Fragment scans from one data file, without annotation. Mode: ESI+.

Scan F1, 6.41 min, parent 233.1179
* (83.086 6)
* (115.055 5)
* (145.064 100)
* (146.069 5)
* (151.032 77)
* (161.060 22)
* (163.075 13)

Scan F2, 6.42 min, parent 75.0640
* (74.060 100)
* (74.097 2)
* (75.064 8)

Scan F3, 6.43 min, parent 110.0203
* (77.999 100)
* (87.005 69)
* (88.005 5)

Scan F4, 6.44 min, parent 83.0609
* (55.055 100)
* (56.050 27)
* (83.061 70)

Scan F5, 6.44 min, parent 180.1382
* (82.066 10)
* (123.069 5)
* (152.144 3)
* (180.137 100)

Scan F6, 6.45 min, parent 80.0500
* (53.039 1)
* (80.050 100)

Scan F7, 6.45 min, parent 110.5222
* (77.999 100)
* (87.005 74)
* (88.005 13)

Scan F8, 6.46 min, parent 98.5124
* (55.055 33)
* (57.046 35)
* (70.066 83)
* (71.050 100)
* (79.055 33)
* (80.974 65)
* (81.070 97)

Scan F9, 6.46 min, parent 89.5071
* (72.045 100)
* (72.081 13)

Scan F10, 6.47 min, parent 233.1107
* (145.064 15)
* (151.032 25)
* (161.060 5)
* (169.101 6)
* (175.076 7)
* (176.083 13)
* (187.113 5)
* (191.108 100)
* (192.110 6)
* (197.096 9)
* (200.082 5)
* (203.071 10)
* (215.106 46)

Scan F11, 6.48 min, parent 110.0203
* (77.999 100)
* (87.005 72)

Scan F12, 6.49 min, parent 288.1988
* (55.055 30)
* (57.070 19)
* (58.996 31)
* (67.055 28)
* (69.070 43)
* (70.066 15)
* (76.022 30)
* (81.070 41)
* (83.086 43)
* (86.991 22)
* (87.026 48)
* (88.022 9)
* (88.040 10)
* (88.076 53)
* (95.086 52)
* (97.102 23)
* (101.042 25)
* (105.000 13)
* (106.086 66)
* (109.102 33)
* (116.053 16)
* (123.117 9)
* (184.207 100)
* (199.152 11)
* (227.200 17)
* (242.193 51)
* (271.171 44)
* (288.198 62)

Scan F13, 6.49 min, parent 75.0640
* (74.060 100)
* (74.097 3)
* (75.064 8)

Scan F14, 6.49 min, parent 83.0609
* (55.055 100)
* (56.050 58)
* (57.064 13)
* (83.061 93)

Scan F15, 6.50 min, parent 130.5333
* (84.045 100)
* (85.048 4)

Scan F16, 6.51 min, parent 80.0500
* (53.039 1)
* (80.050 100)

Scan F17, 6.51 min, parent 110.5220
* (77.999 100)
* (87.005 69)
* (88.004 7)

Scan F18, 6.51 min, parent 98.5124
* (53.039 44)
* (55.018 34)
* (55.055 36)
* (57.046 49)
* (70.066 94)
* (71.050 95)
* (79.055 26)
* (80.974 25)
* (81.034 26)
* (81.071 100)

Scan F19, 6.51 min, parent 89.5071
* (72.045 100)
* (72.081 15)

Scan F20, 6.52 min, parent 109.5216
* (77.002 8)
* (77.999 100)
* (86.007 6)
* (87.005 76)

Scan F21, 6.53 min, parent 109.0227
* (67.055 7)
* (77.002 16)
* (78.000 100)
* (81.070 5)
* (86.007 12)
* (87.005 79)

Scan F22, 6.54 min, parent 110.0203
* (77.999 100)
* (87.005 69)

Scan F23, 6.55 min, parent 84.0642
* (55.055 43)
* (56.050 100)
* (57.034 5)
* (67.055 7)

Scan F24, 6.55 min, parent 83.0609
* (55.055 86)
* (56.050 45)
* (58.921 13)
* (83.061 100)

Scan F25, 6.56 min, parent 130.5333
* (84.045 100)
* (85.048 4)

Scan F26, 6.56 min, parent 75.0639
* (58.066 7)
* (75.064 100)

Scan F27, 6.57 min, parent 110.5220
* (77.999 100)
* (87.005 77)
* (88.004 6)

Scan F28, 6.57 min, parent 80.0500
* (53.039 1)
* (80.050 100)

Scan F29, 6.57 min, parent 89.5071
* (72.045 100)
* (72.081 12)

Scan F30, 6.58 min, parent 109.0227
* (67.055 8)
* (77.002 14)
* (78.000 100)
* (81.071 5)
* (86.007 11)
* (87.005 71)

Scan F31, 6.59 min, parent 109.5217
* (67.055 4)
* (77.002 7)
* (77.999 100)
* (86.007 4)
* (87.005 75)

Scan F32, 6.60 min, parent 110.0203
* (77.999 100)
* (87.005 77)

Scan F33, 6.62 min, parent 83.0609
* (55.055 67)
* (56.050 44)
* (69.065 12)
* (83.061 100)

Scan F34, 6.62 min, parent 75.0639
* (58.066 13)
* (59.073 9)
* (75.064 100)

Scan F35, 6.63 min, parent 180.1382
* (79.055 1)
* (81.071 1)
* (82.065 10)
* (121.101 1)
* (123.069 5)
* (152.144 3)
* (180.137 100)

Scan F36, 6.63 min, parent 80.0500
* (53.039 1)
* (80.050 100)

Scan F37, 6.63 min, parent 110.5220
* (77.999 100)
* (87.005 70)
* (88.004 4)

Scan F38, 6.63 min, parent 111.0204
* (72.938 4)
* (77.999 100)
* (78.999 4)
* (87.005 90)
* (88.005 15)

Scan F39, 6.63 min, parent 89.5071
* (72.045 100)
* (72.081 12)

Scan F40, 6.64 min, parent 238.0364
* (155.974 7)
* (167.992 100)
* (238.035 44)

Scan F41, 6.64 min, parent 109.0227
* (67.055 7)
* (77.002 15)
* (78.000 100)
* (86.007 10)
* (87.005 80)

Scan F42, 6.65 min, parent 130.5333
* (84.045 100)
* (85.048 5)
* (103.055 5)

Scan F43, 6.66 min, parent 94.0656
* (53.039 1)
* (55.055 1)
* (67.055 5)
* (91.055 1)
* (94.066 100)

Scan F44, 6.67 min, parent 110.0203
* (77.999 100)
* (87.005 75)

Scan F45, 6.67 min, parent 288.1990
* (55.018 9)
* (55.055 33)
* (57.071 15)
* (58.996 29)
* (67.055 31)
* (69.070 49)
* (71.086 7)
* (76.022 29)
* (81.071 44)
* (83.086 47)
* (85.102 6)
* (86.991 20)
* (87.027 52)
* (88.022 9)
* (88.040 9)
* (95.086 52)
* (97.101 22)
* (101.042 24)
* (105.001 12)
* (109.102 30)
* (116.053 16)
* (123.117 8)
* (184.207 100)
* (199.152 9)
* (242.193 50)
* (256.004 8)
* (271.171 39)
* (288.198 57)

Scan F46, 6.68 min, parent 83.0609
* (55.055 56)
* (56.050 39)
* (83.061 100)

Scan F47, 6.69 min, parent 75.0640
* (58.066 17)
* (59.073 12)
* (75.064 100)

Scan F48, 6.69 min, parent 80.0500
* (53.039 1)
* (80.050 100)

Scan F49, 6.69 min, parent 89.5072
* (72.045 100)
* (72.081 11)

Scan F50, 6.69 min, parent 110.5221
* (77.999 100)
* (87.005 74)
* (88.004 4)

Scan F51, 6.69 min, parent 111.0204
* (72.938 4)
* (77.999 100)
* (87.005 86)
* (88.005 13)
* (90.009 4)

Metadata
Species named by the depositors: Rattus norvegicus
Mass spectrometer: Thermo Q Exactive HF-X Orbitrap
Sample: method: positive ion mode, reversed phase HSS T3; material: Rat H9C2 cell line; chromatography: Reversed phase; ACQUITY UPLC HSS T3 (100 x 2.1mm,1.8um)
Project: The metabolic effects of succinylation and desuccinylation of HADHB at lysine 292
